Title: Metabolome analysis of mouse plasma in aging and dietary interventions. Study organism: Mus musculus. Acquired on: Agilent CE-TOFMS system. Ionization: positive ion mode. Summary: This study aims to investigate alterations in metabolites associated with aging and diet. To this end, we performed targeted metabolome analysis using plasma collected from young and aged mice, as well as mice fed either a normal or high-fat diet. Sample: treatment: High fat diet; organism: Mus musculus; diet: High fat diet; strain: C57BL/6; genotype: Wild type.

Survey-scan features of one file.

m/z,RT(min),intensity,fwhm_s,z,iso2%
66.305,18.46,6.8e3,5,-,-
68.998,18.46,5.4e3,53,-,-
135.028,18.46,3.0e3,11,-,-
66.964,18.48,3.3e3,5,-,-
65.780,18.51,1.3e4,4,-,-
134.045,18.51,1.2e4,7,-,-
125.039,18.51,2.8e3,276,-,-
66.329,18.52,6.5e3,4,-,-
107.069,18.52,4.0e3,9,-,-
151.089,18.52,3.9e3,6,-,-
65.837,18.53,1.2e4,6,-,-
93.052,18.55,3.0e3,16,-,-
66.573,18.56,4.9e3,7,-,-
425.220,18.57,6.8e3,15,-,-
116.996,18.57,4.8e3,9,-,-
66.978,18.58,3.3e3,8,-,-
87.082,18.59,2.6e3,26,-,-
297.245,18.61,2.6e3,7,-,-
182.033,18.62,3.2e3,29,-,-
66.366,18.65,6.2e3,5,-,-
162.991,18.65,4.4e3,31,-,-
153.035,18.66,5.9e3,7,-,-
107.072,18.69,3.7e3,21,-,-
66.907,18.69,3.3e3,6,-,-
214.051,18.71,1.1e4,6,1,-
427.093,18.71,4.8e3,6,1,-
68.015,18.71,3.6e3,7,-,-
425.212,18.73,6.6e3,13,-,-
116.986,18.73,4.6e3,6,-,-
68.023,18.73,4.0e3,15,-,-
66.230,18.74,8.5e3,9,-,-
164.984,18.75,2.6e3,25,-,-
66.785,18.76,3.7e3,7,-,-
297.239,18.76,2.7e3,11,-,-
162.990,18.82,4.7e3,14,-,-
116.991,18.83,7.8e3,9,-,-
153.030,18.83,6.7e3,47,-,-
66.564,18.83,4.7e3,6,-,-
84.962,18.83,3.7e3,152,-,-
182.038,18.84,2.6e3,10,-,-
66.024,18.86,9.1e3,7,-,-
66.723,18.89,4.1e3,5,-,-
68.071,18.92,2.6e3,5,-,-
68.021,18.96,4.2e3,5,-,-
97.211,18.97,3.4e3,8,-,-
66.672,18.98,4.3e3,9,-,-
153.031,18.99,6.3e3,15,-,-
297.239,18.99,2.8e3,4,-,-
135.027,18.99,2.7e3,6,-,-
116.996,19.01,5.0e3,5,-,-
165.063,19.01,4.6e3,44,-,-
66.568,19.02,4.7e3,7,-,-
66.024,19.03,9.1e3,9,-,-
66.427,19.05,5.9e3,4,-,-
68.017,19.05,4.0e3,12,-,-
66.917,19.05,3.4e3,6,-,-
66.540,19.07,4.9e3,6,-,-
151.089,19.07,3.7e3,4,-,-
67.209,19.07,2.9e3,3,-,-
425.219,19.08,6.7e3,25,-,-
93.053,19.08,2.7e3,6,-,-
66.230,19.09,8.6e3,9,-,-
135.023,19.11,2.9e3,9,-,-
107.069,19.12,3.7e3,8,-,-
66.587,19.13,4.6e3,7,-,-
67.011,19.13,3.5e3,8,-,-
93.049,19.13,3.0e3,5,-,-
55.037,19.14,1.1e4,11,-,-
66.028,19.14,9.0e3,4,-,-
87.081,19.14,2.8e3,9,-,-
65.991,19.15,8.9e3,6,-,-
66.160,19.16,1.3e4,10,-,-
116.996,19.17,4.9e3,7,-,-
66.568,19.19,4.9e3,5,-,-
385.291,19.21,2.6e3,17,-,-
134.997,19.22,6.4e3,56,-,-
162.991,19.22,4.8e3,21,-,-
67.138,19.22,4.2e3,6,-,-
135.027,19.22,3.2e3,10,-,-
66.230,19.23,8.4e3,10,-,-
204.032,19.24,2.9e3,9,-,-
297.239,19.27,2.6e3,19,-,-
67.347,19.27,2.6e3,6,-,-
67.242,19.28,2.9e3,8,-,-
65.940,19.29,9.4e3,4,-,-
116.996,19.29,4.8e3,11,-,-
66.181,19.31,1.3e4,5,-,-
67.323,19.34,2.6e3,4,-,-
66.592,19.35,5.1e3,6,-,-
66.160,19.37,1.3e4,7,-,-
116.986,19.37,4.7e3,8,-,-
151.095,19.37,4.4e3,39,-,-
107.072,19.37,3.8e3,22,-,-
413.323,19.38,4.0e3,155,-,-
66.267,19.39,7.7e3,11,-,-
132.066,19.42,5.4e3,7,-,-
107.069,19.43,4.2e3,13,-,-
425.220,19.44,6.7e3,13,-,-
67.304,19.46,2.7e3,5,-,-
162.995,19.47,4.3e3,3,-,-
93.052,19.47,3.0e3,19,-,-
135.027,19.48,2.9e3,11,-,-
67.030,19.49,3.2e3,3,-,-
64.900,19.54,2.6e3,6,-,-
425.213,19.56,6.9e3,15,1,-
107.069,19.57,4.0e3,8,-,-
64.018,19.61,3.9e3,197,-,-
93.050,19.61,3.1e3,19,-,-
307.086,19.64,6.2e3,8,1,-
93.052,19.65,2.9e3,4,-,-
153.030,19.67,7.0e3,43,-,-
162.991,19.67,4.5e3,29,-,-
66.540,19.68,4.9e3,6,-,-
162.995,19.68,4.5e3,8,-,-
66.973,19.68,3.3e3,4,-,-
66.841,19.71,3.6e3,7,-,-
297.239,19.72,2.9e3,32,-,-
68.083,19.74,2.6e3,4,-,-
55.037,19.76,1.1e4,7,-,-
66.394,19.76,6.1e3,6,-,-
107.073,19.76,4.1e3,29,-,-
377.329,19.76,3.1e3,15,-,-
413.331,19.77,2.9e3,3,-,-
64.016,19.79,3.2e3,9,-,-
425.220,19.82,7.8e3,8,-,-
66.418,19.82,5.7e3,4,-,-
68.017,19.82,4.0e3,11,-,-
66.437,19.85,5.8e3,5,-,-
97.212,19.87,2.6e3,5,-,-
183.216,19.88,2.7e3,6,-,-
66.695,19.89,4.1e3,7,-,-
107.069,19.89,3.9e3,8,-,-
93.052,19.89,3.1e3,7,-,-
116.996,19.91,6.6e3,9,-,-
66.756,19.91,4.0e3,6,-,-
68.023,19.91,3.8e3,9,-,-
311.254,19.93,4.9e3,262,-,-
162.996,19.93,4.6e3,8,-,-
164.984,19.93,2.7e3,13,-,-
151.095,19.94,4.1e3,22,-,-
67.243,19.94,2.9e3,7,-,-
68.072,19.95,2.6e3,5,-,-
66.024,19.96,9.0e3,5,-,-
165.006,19.96,2.6e3,5,-,-
413.324,19.98,3.7e3,49,-,-
425.220,20.01,6.9e3,15,-,-
66.347,20.01,6.4e3,5,-,-
66.277,20.02,7.3e3,7,-,-
87.081,20.02,2.9e3,11,-,-
83.149,20.05,2.7e3,18,-,-
66.024,20.07,9.0e3,5,-,-
65.986,20.08,9.3e3,9,-,-
67.285,20.08,2.8e3,10,-,-
66.780,20.11,4.0e3,7,-,-
117.010,20.11,2.7e3,3,-,-
67.352,20.11,2.6e3,7,-,-
66.883,20.12,3.4e3,7,-,-
425.213,20.19,7.1e3,9,-,-
116.996,20.19,5.5e3,9,-,-
135.027,20.19,3.0e3,14,-,-
87.080,20.19,2.8e3,7,-,-
66.512,20.21,5.4e3,9,-,-
66.931,20.22,3.4e3,5,-,-
297.245,20.23,2.6e3,32,-,-
66.024,20.25,9.0e3,7,-,-
97.171,20.26,7.0e3,71,-,-
68.022,20.27,4.1e3,8,-,-
66.479,20.31,5.6e3,6,-,-
65.934,20.32,9.7e3,6,-,-
66.305,20.32,7.1e3,11,-,-
66.389,20.32,6.1e3,5,-,-
67.030,20.32,3.0e3,6,-,-
66.893,20.33,3.5e3,10,-,-
67.361,20.33,2.6e3,5,-,-
66.230,20.35,8.6e3,9,-,-
66.160,20.37,1.3e4,19,-,-
66.559,20.37,4.8e3,7,-,-
97.216,20.37,2.7e3,6,-,-
68.019,20.39,4.1e3,12,-,-
385.291,20.39,2.8e3,61,-,-
67.266,20.39,2.7e3,6,-,-
93.052,20.41,3.4e3,29,-,-
425.219,20.43,6.7e3,12,-,-
66.253,20.45,8.0e3,8,-,-
66.296,20.47,7.3e3,5,-,-
135.023,20.49,2.8e3,4,-,-
151.095,20.52,4.0e3,31,-,-
425.220,20.57,6.8e3,11,-,-
116.996,20.57,5.5e3,6,-,-
97.203,20.57,2.7e3,10,-,-
65.986,20.58,9.2e3,6,-,-
66.672,20.59,4.3e3,5,-,-
93.052,20.59,2.8e3,13,-,-
66.180,20.62,1.3e4,6,-,-
116.986,20.64,5.1e3,11,-,-
66.230,20.66,8.8e3,7,-,-
65.883,20.68,1.0e4,7,-,-
66.568,20.68,4.9e3,7,-,-
165.059,20.68,4.7e3,10,-,-
162.995,20.68,4.3e3,8,-,-
